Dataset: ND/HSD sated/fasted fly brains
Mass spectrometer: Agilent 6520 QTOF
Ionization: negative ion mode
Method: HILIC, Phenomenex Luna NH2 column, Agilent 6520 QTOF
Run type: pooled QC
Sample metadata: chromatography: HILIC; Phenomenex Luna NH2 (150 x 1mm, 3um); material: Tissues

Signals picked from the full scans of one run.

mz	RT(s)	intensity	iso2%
851.446	1649	3.9e3	-
515.295	1649	3.6e3	-
477.289	1651	4.1e3	-
865.464	1651	3.0e3	25
879.479	1653	4.5e3	26
921.525	1654	6.7e3	-
907.510	1655	4.4e3	-
255.233	1656	1.1e4	-
695.463	1657	3.1e3	-
949.557	1658	3.0e3	29
155.947	1659	3.3e3	-
697.479	1660	4.0e3	-
133.013	1660	3.6e3	-
258.921	1660	3.4e3	-
154.947	1661	2.6e4	-
136.937	1661	8.3e3	-
283.264	1661	5.5e3	-
197.039	1661	3.4e3	-
292.891	1666	6.6e3	-
213.012	1667	5.7e4	-
214.012	1667	8.0e3	-
173.958	1667	5.4e3	-
129.055	1667	4.7e3	-
310.901	1667	3.5e3	-
172.958	1668	4.2e4	-
427.031	1668	7.2e3	-
338.984	1669	3.2e3	-
174.043	1669	3.1e3	-
157.088	1670	8.4e3	-
156.944	1670	3.1e3	-
465.287	1674	1.2e4	-
241.997	1678	9.0e3	-
252.922	1679	6.6e3	-
709.464	1679	5.0e3	-
242.995	1679	4.2e3	-
484.999	1679	3.0e3	-
194.906	1680	1.4e4	-
272.882	1680	5.5e3	-
684.456	1680	3.4e3	-
671.449	1680	3.3e3	-
